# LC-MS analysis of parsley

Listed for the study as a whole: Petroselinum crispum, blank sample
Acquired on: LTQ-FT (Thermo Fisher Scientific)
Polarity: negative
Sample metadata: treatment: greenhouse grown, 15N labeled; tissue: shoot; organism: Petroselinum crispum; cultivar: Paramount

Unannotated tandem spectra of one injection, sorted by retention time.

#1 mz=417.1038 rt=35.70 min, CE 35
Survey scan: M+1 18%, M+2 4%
strong (>30%): 151.9380 241.1627 285.1695
medium (5-30%): 151.0272 153.0508 163.0535 177.0688 178.9675 207.1464 219.1345 223.1173 267.1604 373.2105 399.2149
weak (<5%): 133.0544 134.9796 175.1061 193.0854 225.0749

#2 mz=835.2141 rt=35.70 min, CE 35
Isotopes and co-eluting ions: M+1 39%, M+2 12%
strong (>30%): 417.1875 790.9345
medium (5-30%): 471.2949 492.2759 493.3593 497.3829 534.9632 570.4457 573.1095 595.1275 603.3331 637.0145 684.9017 705.6354 711.2642 715.4438 737.3129 739.3362 745.2701 749.0275 775.5691 785.8906 815.9874 816.9260
weak (<5%): 615.1019 713.2509 774.3072

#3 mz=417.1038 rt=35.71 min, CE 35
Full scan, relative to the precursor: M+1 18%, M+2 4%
strong (>30%): 152.0473 241.0764 285.0828
medium (5-30%): 151.0644 153.1089 163.0488 176.9983 179.0632 207.0434 219.0539 223.0955 242.1031 267.0659 373.1360 399.1101
weak (<5%): 133.0591 135.1530 164.0683 175.1070 225.1594 286.1818

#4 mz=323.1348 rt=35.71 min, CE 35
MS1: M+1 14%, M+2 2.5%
strong (>30%): 101.0140 113.0600 118.9765 131.0299 142.9536 161.0187 178.8895
medium (5-30%): 94.9764 125.0289 148.8649

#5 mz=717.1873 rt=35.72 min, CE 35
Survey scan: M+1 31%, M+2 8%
strong (>30%): 555.1930 680.8130 699.4828
medium (5-30%): 346.2523 359.4243 379.1041 389.0823 393.2664 403.4946 417.2894 467.1376 511.2579 517.3780 523.4409 524.4373 540.6050 553.2247 595.2800 621.3343 627.1097 655.0965 656.2897 671.4525 673.8829 683.4110 697.2860 698.4371

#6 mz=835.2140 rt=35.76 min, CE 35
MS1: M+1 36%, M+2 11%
strong (>30%): 417.1918 471.0898 481.3949 493.2002 657.2545 727.3937 745.0450 746.3676 763.3931 781.2682 817.2379
medium (5-30%): 323.1720 335.1222 407.1459 457.1557 524.8128 573.5562 593.5453 605.0726 613.2093 654.9896 658.4963 736.9205 799.2061

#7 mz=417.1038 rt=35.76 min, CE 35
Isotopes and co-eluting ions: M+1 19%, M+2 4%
strong (>30%): 152.0442 241.0302 285.0683
medium (5-30%): 151.0071 153.0316 163.0018 176.9830 179.0446 207.0344 219.0377 242.0892 267.1310 286.1431 373.1337 399.1153
weak (<5%): 122.9980 133.1041 164.1234 175.0543 180.1297 193.1439 205.0934 223.0540 225.1540 400.2615

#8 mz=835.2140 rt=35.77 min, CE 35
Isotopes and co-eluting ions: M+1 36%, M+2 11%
strong (>30%): 417.0511 471.9266 697.3184 727.4898 745.3646 775.2601 818.1472 818.9893
medium (5-30%): 323.3186 335.1677 375.2010 418.2424 448.2791 496.3530 512.2979 535.1965 603.4791 630.2040 646.2318 670.3614 715.0264 726.8222 739.6675 792.0634

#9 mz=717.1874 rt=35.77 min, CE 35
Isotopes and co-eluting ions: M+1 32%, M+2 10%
strong (>30%): 393.2250 502.9935 554.4544 555.4808 639.5524 685.7990 695.6238 707.9029
medium (5-30%): 288.2549 397.3137 525.4184 536.2654 560.9865 568.1431 581.1879 617.3911 656.2825 698.2004 699.4640

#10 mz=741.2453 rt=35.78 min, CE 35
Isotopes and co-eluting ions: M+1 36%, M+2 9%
strong (>30%): 579.1186 603.2957
medium (5-30%): 417.2840 418.3493 419.1276 441.2486
weak (<5%): 440.5118 580.3777 625.0626 697.3060 723.3996

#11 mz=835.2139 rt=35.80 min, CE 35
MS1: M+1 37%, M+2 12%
strong (>30%): 417.1614 715.2964 727.3957
medium (5-30%): 316.1403 402.9435 470.0959 470.9449 511.2421 647.2999 657.9268 672.7725 673.4495 749.3810 759.3784 775.1451 789.1132 798.7673 816.7554
weak (<5%): 791.0394

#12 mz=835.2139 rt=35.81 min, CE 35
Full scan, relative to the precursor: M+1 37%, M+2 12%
strong (>30%): 417.7472 470.1920 605.7384
medium (5-30%): 299.2121 316.6686 359.0898 418.4578 487.3566 495.1537 535.5710 598.8833 629.3112 669.5281 673.6617 686.5449 703.3896 714.4964 750.2320 757.5192 761.3222 764.2997 789.9179 791.4739 817.1325

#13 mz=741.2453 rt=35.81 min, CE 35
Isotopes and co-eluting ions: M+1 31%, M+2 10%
strong (>30%): 579.1154 603.1333
medium (5-30%): 418.1450 441.2185 697.1977
weak (<5%): 417.1809 419.3415 555.4436 655.2827 723.4453

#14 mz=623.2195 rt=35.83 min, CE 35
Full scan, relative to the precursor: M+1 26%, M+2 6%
strong (>30%): 299.1663 347.2740 485.1125
medium (5-30%): 213.0036 223.2262 283.9638 298.1284 311.0845 323.1405 339.2020 342.9363 353.2332 371.1155 395.1745 429.1295 441.3499 459.2579 461.2581 561.5043 579.1852 605.4117
weak (<5%): 238.8529 253.1182 255.0008 282.3385 285.1818 328.8704 383.4185 385.4584 408.9868 432.0546 457.3035 462.1960 501.1815 535.0731 593.1027

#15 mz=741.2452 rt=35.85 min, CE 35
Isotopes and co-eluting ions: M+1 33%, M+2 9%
strong (>30%): 579.2120 603.2711
medium (5-30%): 417.1436 419.2919 441.1064 697.2600
weak (<5%): 418.2675 439.2630 523.2775 619.0554 625.5761 723.2259

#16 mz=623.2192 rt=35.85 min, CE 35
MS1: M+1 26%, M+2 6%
strong (>30%): 299.1396 313.2737 347.1565 461.0878 485.1574
medium (5-30%): 234.9218 239.9889 249.1916 255.1472 273.0347 283.2259 284.1298 298.3296 300.2505 301.1121 322.9505 341.2825 395.4443 433.4641 441.2968 445.4413 455.1452 462.1563 465.2275 579.1187 591.3311 605.0822 605.7820
weak (<5%): 174.2177 297.0431 311.8286 353.3965 371.1038 533.2009 544.3535 561.3093

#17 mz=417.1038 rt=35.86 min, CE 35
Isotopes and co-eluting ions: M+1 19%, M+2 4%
strong (>30%): 152.0034 152.9672 241.1432 242.1032 286.0714
medium (5-30%): 151.0390 153.9909 163.1156 164.0284 175.1119 177.0114 178.0002 179.0598 180.0949 208.1086 219.0754 220.0833 243.0385 267.0772 268.1696 285.1123 287.1064 374.1374 400.1294 401.1674
weak (<5%): 123.0503 133.0452 134.0849 135.0143 165.1262 176.0436 207.0998 223.0877 224.1141 225.1799 375.1527

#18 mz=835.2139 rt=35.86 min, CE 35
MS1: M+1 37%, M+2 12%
strong (>30%): 322.9022 419.4353 491.3427 553.0220 635.4680 657.3158 793.1507 819.3495
medium (5-30%): 341.3533 471.3109 537.2667 660.2575 687.2507 707.5532 748.2004 765.1838

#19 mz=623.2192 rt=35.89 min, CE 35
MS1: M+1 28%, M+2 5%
strong (>30%): 299.1741 461.1305 485.1470 579.3061 605.2910
medium (5-30%): 191.2311 196.0644 219.1754 220.9593 239.0428 284.0944 301.2874 302.8271 313.3284 317.1721 323.1702 337.9368 341.1136 347.1784 371.1953 441.1000 443.0891 447.0619 447.8273 449.2501 455.1584 471.3068 491.2157 493.2847 501.0461 503.0029 519.2339 535.1092 563.1327 576.8696
weak (<5%): 523.3144

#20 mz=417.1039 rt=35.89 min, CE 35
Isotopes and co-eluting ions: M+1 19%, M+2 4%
strong (>30%): 152.0483 153.0744 241.1466 242.1262 286.1572
medium (5-30%): 151.1248 154.0838 163.0083 164.0822 175.0469 176.1343 177.0405 178.0508 179.0850 180.1064 207.0079 208.0970 219.0544 220.1247 224.1328 243.0992 267.0656 268.1131 285.1537 287.1819 374.0865 400.1337 401.1428
weak (<5%): 123.0532 134.0503 135.0660 164.9893 181.1577 194.2256 223.0901 225.1852

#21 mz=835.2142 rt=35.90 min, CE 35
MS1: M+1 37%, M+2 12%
strong (>30%): 299.0584 517.2751 536.9454 599.2387 715.1409 747.6400 793.0107 801.3053 819.4019
medium (5-30%): 345.2190 471.0031 489.5162 543.2305 585.2398 609.6030 646.5390 731.2640 749.2419 803.0912

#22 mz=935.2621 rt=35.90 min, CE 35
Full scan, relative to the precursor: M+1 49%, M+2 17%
strong (>30%): 844.8084

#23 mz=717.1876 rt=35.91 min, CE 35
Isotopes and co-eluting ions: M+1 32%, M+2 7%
strong (>30%): 329.8074 423.2234 449.4145 458.0995 537.3753 541.4261 574.1597 577.4589 627.4175 630.2928 632.0126 675.1912 681.7693 699.4500
medium (5-30%): 299.1812 411.1959 470.2994 472.0259 518.0552 572.2457 575.3520 611.5369

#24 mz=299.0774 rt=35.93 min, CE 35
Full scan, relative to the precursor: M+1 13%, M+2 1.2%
strong (>30%): 137.0727
medium (5-30%): 284.1368
weak (<5%): 92.9379

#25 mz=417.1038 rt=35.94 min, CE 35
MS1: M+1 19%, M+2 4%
strong (>30%): 152.0238 153.0293 241.0862 242.1152 286.1562
medium (5-30%): 151.0122 154.0820 163.0758 164.0202 176.9757 178.0155 179.1120 180.0353 207.1077 219.1849 220.0638 224.0247 243.1147 267.0565 268.0748 285.1071 287.1752 374.2732 400.1493 401.2727
weak (<5%): 123.1265 133.0587 134.1300 135.0896 165.0527 175.1574 176.0809 181.1193 208.0290 223.0305 226.1634

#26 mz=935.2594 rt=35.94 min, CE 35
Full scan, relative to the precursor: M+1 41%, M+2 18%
strong (>30%): 418.7540 471.1865 517.1059 613.3095

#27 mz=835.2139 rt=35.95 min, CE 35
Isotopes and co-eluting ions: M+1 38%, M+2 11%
strong (>30%): 417.3569 418.3037 419.3953 471.0002 472.1400 485.3989 529.3613 717.3243 745.6926 751.0718 757.0982 819.3821
medium (5-30%): 571.6440 657.2930 667.1573 675.5408 728.5705 744.4547 746.4919 793.4965 803.4573

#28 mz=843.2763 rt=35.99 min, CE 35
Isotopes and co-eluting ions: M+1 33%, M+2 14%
strong (>30%): 761.2304 824.4590 825.2042
medium (5-30%): 325.2664 417.2302 425.3925 471.0303 472.2694 505.4589 531.3985 533.3887 621.2479 663.2072 667.5529 681.2159 707.2021 710.1938 714.2158 727.4487 729.5702 745.2448 757.2531 763.1779 783.2615 797.4179 799.2217
weak (<5%): 299.2846 473.5255 523.5113 569.4018 685.9616 710.9528

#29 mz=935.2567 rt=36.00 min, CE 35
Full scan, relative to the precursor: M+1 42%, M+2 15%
strong (>30%): 917.3749
medium (5-30%): 564.6921 715.6344 755.3237 845.4390

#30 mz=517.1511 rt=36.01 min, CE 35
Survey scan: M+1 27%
strong (>30%): 413.1400 473.2441 499.0493
medium (5-30%): 337.0999 431.2086 471.0901 487.0654
weak (<5%): 193.1622 281.1178 355.1891 457.1626 481.0898

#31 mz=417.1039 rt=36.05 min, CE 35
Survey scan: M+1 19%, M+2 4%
strong (>30%): 151.9507 241.1098 285.0500
medium (5-30%): 151.0566 152.9897 163.0366 177.0766 179.0001 207.0458 219.0515 267.0863 373.2567 399.1419
weak (<5%): 123.0632 133.1224 175.0368 187.0063 193.1405 223.0506 225.0360

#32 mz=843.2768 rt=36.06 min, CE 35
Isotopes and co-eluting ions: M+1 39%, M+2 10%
strong (>30%): 413.1858 425.3643 557.1053 608.9037 611.4238 619.3820 629.3002 667.4133 681.1721 710.4616 752.2396 755.4412 763.3182 783.1926 799.0499 799.6616 807.4360 825.2103
medium (5-30%): 401.3546 417.2144 493.3151 503.4632 539.3771 593.4338 607.3931 647.4592 663.8939 683.4597 715.3687 753.2896 769.7079 773.2058 780.4451 815.3095

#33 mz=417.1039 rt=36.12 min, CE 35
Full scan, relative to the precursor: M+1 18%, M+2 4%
strong (>30%): 151.9800 241.0382 285.0645
medium (5-30%): 150.9577 153.0625 163.0946 175.0831 177.0760 179.0216 207.0819 219.0776 223.0175 267.1539 373.2168 399.2559
weak (<5%): 123.0697 132.9781 135.1176 193.1250 205.0528 225.0511 237.1100

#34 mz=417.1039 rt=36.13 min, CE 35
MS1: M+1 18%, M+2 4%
strong (>30%): 152.0436 241.0573 285.0955
medium (5-30%): 151.1128 153.1115 163.0120 177.0622 179.0451 207.1420 219.1767 223.0539 242.1659 267.0312 286.1743 373.2062 399.1798
weak (<5%): 133.0248 164.1111 175.0761 193.1263 225.1319

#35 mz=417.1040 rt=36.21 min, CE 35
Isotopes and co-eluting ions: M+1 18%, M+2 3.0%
strong (>30%): 151.9995 241.0844 285.1578
medium (5-30%): 151.0124 153.0546 163.0605 176.9417 178.9951 207.1090 219.0671 223.1385 267.1779 373.2189 399.2155
weak (<5%): 123.0109 133.0311 175.0480 193.1049 225.1089

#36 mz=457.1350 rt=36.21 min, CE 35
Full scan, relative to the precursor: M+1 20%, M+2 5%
strong (>30%): 163.0887
medium (5-30%): 233.0345 293.1107

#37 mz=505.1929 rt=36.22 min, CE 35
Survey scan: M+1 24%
strong (>30%): 175.0010 399.2072 445.2380 459.1557 487.2524
medium (5-30%): 157.0238 161.0675 167.1066 173.1028 235.1912 300.0923 343.2775 385.2372 387.2658 415.0115 425.1632 443.2380 461.2522 469.0836
weak (<5%): 190.8423 193.0734 217.1194 275.0615 301.0873 309.1815 373.0499 381.4204 415.7665 417.1576 429.3755 444.1230 460.0462 473.2123 474.9913

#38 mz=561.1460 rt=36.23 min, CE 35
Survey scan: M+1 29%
strong (>30%): 517.2410

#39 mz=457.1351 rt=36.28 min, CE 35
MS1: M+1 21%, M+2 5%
strong (>30%): 162.9291
medium (5-30%): 233.1343 293.1293

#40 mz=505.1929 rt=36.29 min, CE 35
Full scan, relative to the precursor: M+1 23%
strong (>30%): 445.2781 459.1212 487.1559
medium (5-30%): 157.0472 161.1176 167.0683 173.0892 175.0047 300.2038 337.2288 343.2125 387.2246 399.2600 417.0608 425.2457 458.1346 469.3105
weak (<5%): 191.1255 193.0936 235.2352 271.1516 275.2227 300.9984 315.2766 328.9779 372.2514 383.3714 385.1476 415.3211 428.7841 443.0526 461.5028 462.2429 473.2200 475.2688 490.4162
